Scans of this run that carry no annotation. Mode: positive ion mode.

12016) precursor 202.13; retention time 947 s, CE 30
strong (>30%): 60.38 62.82 62.83 64.73 65.31 65.31 65.37 65.37 67.96 68.11 70.93 71.89 77.23 81.71 84.83 85.58 94.95 101.69 129.14 131.16 132.27 135.79 142.17 143.05

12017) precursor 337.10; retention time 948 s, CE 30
strong (>30%): 52.74 64.80 65.94 68.75 77.42 80.91 85.22 85.47 99.14 102.09 117.25 154.89 172.24 184.08 184.64 222.74 222.76
medium (5-30%): 55.76 58.68 59.78 63.54

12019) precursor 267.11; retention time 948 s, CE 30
strong (>30%): 221.95
medium (5-30%): 50.23 50.99 51.81 62.87 65.06 65.48 65.49 65.51 67.65 68.19 68.19 69.60 71.05 71.07 72.57 78.36 80.84 83.11 84.58 90.34 91.81 108.95 156.86 187.22

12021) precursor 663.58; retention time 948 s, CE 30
strong (>30%): 56.16 62.82 65.35 65.36 67.47 67.51 68.05 70.91 80.62 84.42 94.39 117.31 119.38 144.84 148.22 214.28 224.22 224.23 255.29 270.21 300.65 347.46 352.47 429.74

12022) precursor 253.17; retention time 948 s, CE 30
strong (>30%): 220.91
medium (5-30%): 51.46 66.79 68.18 68.25 80.09 90.78 109.02 128.16 128.39 166.30

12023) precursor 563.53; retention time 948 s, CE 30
strong (>30%): 220.90
medium (5-30%): 52.43 57.34 59.26 62.16 63.52 64.50 66.09 67.36 67.83 68.81 78.13 85.24 93.79 107.01 111.99 149.86 220.92 225.20 253.82 274.17 290.58 301.48 301.51 357.38 391.93 414.31

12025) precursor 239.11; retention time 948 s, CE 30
strong (>30%): 60.05 61.07 61.83 63.03 66.04 86.16 89.83 91.02 103.55 105.51 118.26 119.66 119.68 157.08

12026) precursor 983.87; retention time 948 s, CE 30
strong (>30%): 73.96 92.62 102.19 102.25 107.72 113.38 193.23 194.34 225.60 301.49 837.92 898.48 929.61

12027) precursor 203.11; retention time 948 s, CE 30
strong (>30%): 51.50 52.35 54.62 65.54 71.22 77.56 80.83 82.86 83.43 87.29 91.75 91.89 183.33

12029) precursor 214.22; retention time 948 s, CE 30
strong (>30%): 58.46 58.77 62.79 63.37 63.79 65.12 68.67 74.69 74.83 81.74 89.17 97.83 97.99 102.23 120.44 137.74 161.49 168.92

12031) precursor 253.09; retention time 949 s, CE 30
strong (>30%): 222.90
medium (5-30%): 50.85 55.07 60.61 62.93 64.10 65.53 65.55 68.24 68.26 68.27 71.11 88.43 95.47 97.22 105.52 132.47 133.73 140.91 143.95 153.10 153.95 158.11 159.99 207.44 244.82 246.12

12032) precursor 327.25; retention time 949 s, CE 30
strong (>30%): 51.05 52.52 62.87 67.99 68.66 70.68 76.61 86.91 91.01 91.98 129.62 132.85 143.25 169.65 191.42 192.36 225.15 225.16 255.08

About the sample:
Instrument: Thermo Q Exactive HF-X Orbitrap
Method: reversed phase C30, polarity switching
Run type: pooled QC
This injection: material: Blood (plasma); sample source: Plasma VLDL Fraction; sec fraction: QC Pool
Study: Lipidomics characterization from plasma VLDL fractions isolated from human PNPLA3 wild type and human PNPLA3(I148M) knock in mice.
